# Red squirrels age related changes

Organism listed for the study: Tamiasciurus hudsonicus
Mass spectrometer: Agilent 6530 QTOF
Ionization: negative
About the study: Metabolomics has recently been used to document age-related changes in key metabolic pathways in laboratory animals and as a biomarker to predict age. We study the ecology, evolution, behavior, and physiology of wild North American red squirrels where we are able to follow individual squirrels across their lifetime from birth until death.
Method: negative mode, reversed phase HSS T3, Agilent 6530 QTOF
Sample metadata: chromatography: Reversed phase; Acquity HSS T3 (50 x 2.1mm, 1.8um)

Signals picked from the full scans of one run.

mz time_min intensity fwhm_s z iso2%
384.935 0.56 5.4e4 2 - -
452.923 0.56 4.9e4 2 - -
180.972 0.56 4.7e4 3 - -
520.910 0.56 4.0e4 2 - -
536.884 0.56 1.4e4 2 - -
112.986 0.56 2.5e5 3 1 -
254.918 0.56 1.8e4 2 - -
102.957 0.57 5.9e4 2 - -
291.083 0.57 2.3e4 2 - -
306.919 0.57 2.2e4 3 - -
104.954 0.57 1.9e4 2 - -
357.029 0.57 1.4e4 2 - -
296.890 0.57 1.4e4 2 - -
335.047 0.58 1.9e4 4 - -
313.065 0.58 1.8e4 2 - -
213.085 0.58 1.3e4 2 - -
228.902 0.58 1.2e4 2 - -
268.758 0.63 2.3e4 3 - -
270.756 0.63 1.5e4 3 - -
214.991 0.64 2.7e6 3 1 35
150.845 0.64 1.6e4 3 - -
152.843 0.64 1.5e4 3 - -
266.761 0.64 1.5e4 3 - -
210.799 0.64 1.2e4 3 - -
61.957 0.64 1.2e4 3 - -
134.990 0.66 7.9e4 3 - -
649.119 0.68 4.2e4 4 1 -
671.099 0.68 1.9e4 4 1 -
627.137 0.69 6.2e4 4 - -
795.164 0.69 1.9e4 3 1 10
643.106 0.69 1.2e4 4 1 -
963.191 0.70 1.5e4 5 1 12
359.034 0.71 3.3e4 2 1 -
426.997 0.71 2.1e4 2 1 -
863.126 0.71 1.1e4 3 1 -
505.082 0.71 1.8e5 3 1 4
527.064 0.71 7.2e4 3 1 5
619.029 0.71 3.9e4 3 1 -
841.142 0.71 3.0e4 3 1 9
741.077 0.71 2.7e4 3 1 -
819.160 0.71 2.4e4 4 1 10
719.094 0.71 1.7e4 3 1 -
521.055 0.71 1.5e4 4 1 13
543.037 0.71 1.2e4 3 - -
405.015 0.72 3.2e5 3 1 3
420.990 0.72 2.1e4 3 - -
957.180 0.72 1.5e4 11 1 -
191.005 0.73 5.7e6 3 1 2
110.995 0.73 1.6e5 3 - -
941.208 0.73 5.8e4 10 1 13
172.994 0.73 5.7e4 3 - -
129.005 0.73 1.3e4 3 - -
725.105 0.76 1.3e4 11 1 11
919.226 0.76 1.1e5 8 1 11
291.081 0.78 1.7e6 7 1 2
605.152 0.78 3.2e5 10 1 6
935.198 0.78 1.7e4 9 1 20
389.050 0.79 6.4e4 7 1 -
621.124 0.80 2.2e4 10 1 13
411.033 0.80 1.8e4 15 - -
459.110 0.81 1.9e4 17 - -
173.008 0.82 4.3e5 6 1 1
129.018 0.82 9.5e4 5 1 1
269.086 0.83 1.8e4 5 1 3
85.029 0.83 1.4e4 7 1 -
89.024 0.84 4.6e5 3 1 1
201.037 0.84 3.2e4 5 1 -
179.055 0.84 3.2e4 3 1 2
124.999 0.84 2.9e4 4 1 37
313.064 0.86 9.2e4 11 1 -
146.982 0.86 1.3e4 12 - -
128.035 0.86 2.4e5 4 - -
343.994 0.86 3.8e4 15 - -
240.048 0.86 1.1e4 4 1 -
215.031 0.88 1.6e4 12 - -
145.014 0.91 1.5e4 5 - -
481.093 0.96 1.9e4 10 1 -
279.034 0.97 1.6e4 5 1 -
357.031 0.98 1.9e4 5 1 -
167.020 0.99 2.8e5 7 1 1
89.025 0.99 2.4e5 4 1 1
303.033 0.99 1.7e4 5 1 -
335.048 1.01 2.3e5 5 1 2
381.029 1.01 7.8e4 5 1 3
649.121 1.01 2.4e4 6 1 7
595.037 1.02 1.6e4 5 1 12
359.046 1.03 1.3e5 5 1 3
191.018 1.05 3.0e6 6 1 2
111.007 1.05 7.0e4 6 1 -
405.028 1.06 2.7e5 6 1 4
288.986 1.06 2.2e4 5 - -
619.037 1.06 4.5e4 5 1 8
421.000 1.06 1.7e4 6 1 10
641.019 1.06 1.5e4 7 1 10
310.968 1.07 2.3e4 9 1 8
117.019 1.09 3.6e4 5 - -
427.009 1.09 1.8e4 10 1 -
248.977 1.11 1.4e4 6 1 35
313.065 1.19 1.5e4 22 - -
173.009 1.21 1.2e5 11 1 2
128.035 1.22 1.0e5 5 - -
129.020 1.22 2.8e4 11 - -
130.050 1.23 1.5e4 4 - -
180.066 1.34 7.0e4 6 1 1
117.019 1.35 7.9e4 5 1 -
424.136 1.35 1.1e4 4 1 -
279.039 1.36 8.7e4 7 1 32
189.040 1.41 1.5e4 5 1 -
231.134 1.53 1.5e4 4 1 -
103.040 1.54 2.4e4 11 1 -
130.051 1.54 1.5e4 5 - -
171.027 1.54 1.4e4 20 - -
215.034 1.55 3.0e4 12 - -
243.064 1.55 1.8e4 8 - -
198.074 1.61 1.3e4 13 - -
130.087 1.62 6.0e4 11 1 1
129.060 1.72 7.1e4 10 - -
326.088 1.75 2.9e4 10 1 4
103.040 1.82 2.5e4 4 1 -
160.043 1.91 1.8e5 7 1 5
228.031 1.91 1.8e4 8 1 6
321.094 1.91 1.3e4 6 1 12
196.020 1.91 1.3e4 8 - -
343.077 1.91 1.3e4 6 - -
218.002 1.91 1.4e4 7 - -
456.258 2.16 1.5e4 6 1 6
326.088 2.29 4.2e4 5 1 3
115.040 2.33 5.6e4 14 1 -
230.013 2.51 6.0e4 7 1 6
191.018 2.56 1.4e4 19 - -
232.059 2.56 2.5e4 9 - -
164.072 2.57 2.2e5 7 1 -
188.986 2.57 1.4e5 7 1 -
351.132 2.57 1.3e4 7 1 5
117.056 2.60 1.9e4 5 1 -
172.991 3.12 1.9e5 7 1 5
212.002 3.43 1.6e5 7 1 5
117.056 3.62 1.5e5 12 1 -
571.285 3.63 5.7e4 4 1 6
261.041 3.67 1.2e4 9 1 -
271.070 3.67 1.7e4 10 1 47
191.019 3.67 1.6e4 7 1 -
203.083 3.68 3.1e5 7 1 46
407.173 3.68 6.7e4 5 1 96
429.154 3.68 2.4e4 6 1 92
239.059 3.68 2.2e4 6 1 81
411.162 3.68 1.6e4 5 1 5
261.042 3.69 1.2e4 7 - -
181.050 3.92 1.9e4 5 1 -
397.221 3.95 1.4e4 8 1 4
254.081 3.96 4.4e4 5 1 30
218.105 3.96 3.1e4 4 1 -
197.043 4.45 1.7e4 10 - -
129.056 4.46 4.4e5 8 1 1
281.101 4.47 1.1e4 7 1 -
179.057 4.52 1.5e4 5 1 -
203.002 4.73 3.0e4 6 1 6
197.043 4.85 1.6e4 11 1 -
281.101 4.87 1.2e4 7 1 -
129.056 4.87 5.6e5 8 1 1
178.051 4.92 7.9e4 8 1 1
165.019 4.97 1.8e5 11 1 1
121.029 4.97 1.6e4 11 1 -
263.104 5.34 8.0e4 7 1 2
486.305 5.34 1.9e4 4 1 4
137.037 5.45 2.6e4 5 1 -
205.024 5.46 1.7e4 6 1 -
187.007 5.54 1.2e6 6 1 5
397.004 5.54 2.3e4 5 1 12
254.994 5.54 1.9e4 7 1 8
168.989 5.74 4.4e4 7 1 -
212.979 5.75 6.9e4 7 1 -
230.997 6.03 2.2e4 7 1 6
131.071 6.31 1.2e4 9 1 -
508.290 6.48 1.4e5 4 1 5
361.129 6.49 1.7e4 6 1 6
595.322 6.53 1.4e4 4 1 7
252.045 6.62 1.2e4 5 1 -
926.418 6.65 1.4e4 4 2 -
666.359 6.67 1.3e5 4 1 7
740.339 6.72 2.0e4 4 1 11
345.135 6.73 2.7e4 7 1 4
243.171 6.77 1.6e4 5 1 -
226.017 6.77 1.1e4 6 1 -
199.007 7.16 3.6e4 7 1 5
165.055 7.22 1.1e4 7 1 -
112.986 7.28 1.5e4 223 - -
749.361 7.46 1.2e4 4 2 -
345.135 7.54 8.6e4 5 1 4
204.066 7.54 2.7e4 7 1 2
137.024 8.39 7.1e4 11 1 1
297.038 8.40 2.5e4 10 1 -
403.093 8.60 1.1e4 4 1 -
816.141 8.63 1.1e4 7 1 -
505.976 8.64 1.2e4 6 1 91
691.278 8.65 2.1e6 4 1 12
345.135 8.65 1.5e6 6 1 3
713.259 8.65 2.0e5 5 1 11
691.504 8.65 1.5e5 3 - -
381.111 8.65 1.3e5 8 1 34
413.122 8.69 3.7e4 10 - -
294.055 8.74 3.5e4 4 1 7
240.913 8.90 1.1e4 8 1 -
245.049 8.98 4.6e4 7 1 6
383.127 9.06 2.9e4 5 1 37
347.151 9.07 2.2e5 5 1 3
695.308 9.07 3.4e4 4 1 11
415.138 9.07 1.8e4 5 1 4
966.001 9.22 2.1e5 5 1 3
119.036 9.22 1.1e5 19 1 -
955.971 9.22 8.7e4 6 1 31
741.379 9.31 1.7e4 5 1 11
766.836 9.32 1.4e5 4 2 -
777.827 9.32 2.4e4 5 2 -
731.318 9.63 3.4e4 4 2 -
213.022 9.92 1.3e4 9 1 -
806.819 10.09 2.4e4 4 2 -
255.087 10.10 3.5e4 5 1 2
604.317 10.15 1.0e5 5 2 -
622.305 10.15 3.5e4 4 2 -
940.454 10.40 1.3e4 5 1 17
774.822 10.81 3.3e4 4 2 -
187.097 10.95 2.7e4 5 1 -
904.391 10.95 1.7e4 4 1 23
385.169 11.65 1.4e4 11 1 12
966.001 11.75 4.5e4 3 1 3
955.972 11.75 1.7e4 3 1 35
119.036 11.75 7.1e4 3 1 -
159.102 11.90 1.4e4 5 1 -
526.266 11.95 2.5e4 5 2 -
962.466 12.07 1.4e4 5 2 -
696.773 12.16 3.1e4 5 2 -
617.738 12.20 2.3e4 5 2 -
207.066 12.27 1.4e5 5 1 2
275.053 12.27 1.4e4 5 1 -
331.130 12.31 1.1e4 6 1 4
119.036 12.36 4.7e4 3 1 -
229.054 12.76 1.4e4 20 1 -
962.448 12.86 1.1e4 5 1 20
383.153 12.96 4.1e4 10 1 8
716.853 12.99 2.8e4 5 2 -
235.098 13.21 7.7e4 5 1 2
191.107 13.21 4.8e4 5 1 -
281.103 13.21 2.9e4 5 1 -
257.079 13.21 1.4e4 6 1 -
221.118 13.22 1.7e4 5 1 -
177.128 13.23 1.4e4 5 1 -
462.178 13.25 1.8e4 5 1 5
395.163 13.58 1.2e4 5 1 35
944.000 13.64 1.6e4 5 2 -
407.208 14.03 4.2e4 5 1 7
397.179 14.03 2.8e4 5 1 34
541.266 14.16 1.9e4 5 1 9
539.250 14.61 1.6e4 5 1 8
369.174 14.62 4.3e4 12 1 8
221.083 14.81 1.4e4 5 1 -
527.215 14.88 1.2e4 4 1 8
367.159 15.44 6.2e5 14 1 7
435.146 15.45 2.4e4 15 1 -
583.257 15.48 2.3e4 6 1 10
293.139 15.58 1.6e4 5 1 -
350.028 15.76 4.4e4 5 1 12
239.093 15.88 1.4e5 5 1 2
297.074 15.93 1.5e4 4 1 -
185.097 15.94 4.1e4 5 1 -
229.086 15.95 1.6e4 5 1 -
413.201 15.97 4.7e4 13 1 -
966.001 15.98 2.0e4 6 1 5
242.175 15.99 1.3e4 5 1 -
241.087 16.01 5.8e4 5 1 -
347.244 16.02 1.7e4 5 1 -
185.117 16.05 1.7e4 5 1 -
369.175 16.06 6.3e4 15 1 -
119.036 16.09 4.4e4 13 1 -
112.986 16.10 2.2e4 665 1 -
247.098 16.35 7.9e4 5 1 2
187.134 16.52 1.8e4 5 1 -
325.202 16.58 3.2e4 5 1 5
325.202 16.73 2.8e4 5 1 4
119.036 16.91 3.1e4 4 1 -
369.175 17.31 1.7e5 15 1 7
397.206 17.49 8.5e4 13 1 9
187.134 17.49 1.5e4 5 1 -
194.082 17.53 4.8e4 6 1 2
293.176 17.58 3.0e4 5 1 3
329.233 17.69 5.6e4 5 1 3
434.220 17.76 3.1e4 5 1 5
119.036 17.78 5.9e4 2 1 -
329.234 17.85 6.1e4 5 1 3
395.191 17.87 1.7e4 18 - -
448.307 17.92 4.7e4 4 1 6
541.339 18.03 1.3e4 5 1 7
329.233 18.20 3.5e4 5 1 3
465.249 18.24 1.5e4 5 1 8
369.175 18.38 1.4e4 23 1 -
631.242 18.49 1.3e4 5 1 10
499.291 18.82 1.5e4 5 1 7
505.209 18.87 1.5e4 5 1 8
267.124 18.88 1.8e5 5 1 2
263.129 18.93 4.1e4 5 1 4
329.234 18.99 6.3e4 7 1 -
205.123 19.06 1.6e4 5 1 -
531.310 19.07 1.1e4 5 - -
541.339 19.08 2.3e4 4 1 8
464.302 19.12 8.0e4 5 1 6
511.290 19.23 2.7e4 5 1 8
624.339 19.26 1.3e4 5 1 11
437.291 19.48 1.1e4 5 1 6
624.339 19.54 1.7e4 6 1 10
613.360 19.62 1.4e4 5 1 10
525.345 19.69 1.1e5 4 1 6
515.316 19.69 3.0e4 5 1 38
335.223 19.71 3.1e4 7 1 4
437.291 19.74 1.4e4 4 1 8
615.246 19.89 1.9e4 5 1 9
580.326 19.99 2.6e4 4 1 6
335.223 19.99 2.1e4 5 1 -
277.146 19.99 8.4e4 4 1 -
757.491 20.01 3.9e4 4 1 13
525.345 20.03 6.7e5 5 1 7
515.316 20.03 1.4e5 5 1 35
995.661 20.03 4.8e4 4 1 51
335.223 20.13 3.4e4 5 1 -
498.290 20.18 2.8e4 10 1 10
277.146 20.22 9.0e6 7 1 3
577.280 20.22 7.4e5 6 1 7
555.298 20.22 1.5e5 5 1 8
877.415 20.22 9.3e4 7 1 16
638.221 20.22 6.9e4 6 1 15
871.397 20.22 4.6e4 6 1 17
377.070 20.22 2.7e4 6 1 9
134.037 20.22 2.5e4 6 1 -
676.212 20.22 1.8e4 7 1 52
922.338 20.22 1.8e4 7 1 48
233.155 20.23 1.8e4 6 1 -
127.113 20.23 1.2e4 6 1 -
680.163 20.24 7.1e4 7 1 68
434.037 20.24 3.2e4 8 - -
436.032 20.25 2.2e4 8 - -
396.044 20.26 3.4e4 9 1 39
437.988 20.27 8.5e4 8 1 91
335.104 20.27 2.9e4 12 1 39
441.982 20.27 2.4e4 8 1 12
345.132 20.31 3.2e4 8 1 -
311.223 20.34 1.9e5 4 1 3
507.224 20.34 1.4e5 5 1 6
347.199 20.34 2.1e4 5 1 32
529.207 20.34 1.4e4 5 1 -
221.154 20.44 1.5e4 5 1 -
627.375 20.47 1.1e4 10 1 -
448.308 20.49 4.1e5 5 1 5
897.622 20.49 2.4e4 4 1 20
516.295 20.50 2.3e4 5 1 6
397.223 20.54 1.3e4 5 1 6
407.280 20.59 2.6e4 4 1 5
498.290 20.61 1.3e4 10 1 11
481.281 20.64 2.1e4 5 1 9
437.291 20.69 2.3e4 5 1 6
391.286 20.70 1.2e4 5 1 5
567.318 20.82 2.0e4 5 1 10
448.308 20.87 1.4e5 4 1 5
293.212 20.99 2.0e4 4 1 3
241.180 21.01 1.2e4 4 1 -
376.226 21.10 2.1e4 5 1 -
293.212 21.11 2.5e4 5 1 -
295.228 21.18 1.2e4 4 1 -
309.207 21.23 1.7e4 4 1 -
315.254 21.29 3.5e4 4 1 -
512.296 21.41 1.6e4 4 1 6
271.228 21.45 1.8e4 4 1 -
343.192 21.52 1.1e4 4 1 -
317.213 21.53 2.5e4 4 1 -
293.212 21.54 1.7e4 4 1 -
295.228 21.60 9.4e5 4 1 3
331.205 21.60 7.6e4 4 1 34
363.216 21.60 3.7e4 4 1 4
613.445 21.60 2.5e4 3 1 -
353.187 21.60 1.6e4 4 1 39
507.224 21.61 2.0e4 6 1 -
447.276 21.64 3.4e4 4 1 7
512.300 21.65 1.4e5 4 1 5
502.271 21.65 1.9e4 4 1 35
271.228 21.69 1.2e4 4 1 -
317.212 21.69 1.2e4 3 1 -
437.292 21.70 8.0e4 4 1 6
311.223 21.71 1.2e5 3 1 3
333.205 21.71 1.1e4 3 1 -
538.316 21.73 2.0e4 4 1 -
463.306 21.77 2.3e4 4 1 10
487.327 21.77 1.4e4 4 1 -
297.153 21.78 6.3e4 22 - -
343.228 21.80 7.6e4 8 1 5
391.286 21.80 1.0e5 3 1 4
562.316 21.80 3.5e4 6 1 7
427.263 21.80 1.7e4 3 1 40
298.156 21.81 1.3e4 21 - -
453.322 21.82 2.5e4 4 1 -
431.316 21.82 1.5e4 3 1 10
378.242 21.83 5.9e4 4 - -
379.235 21.83 1.6e4 3 - -
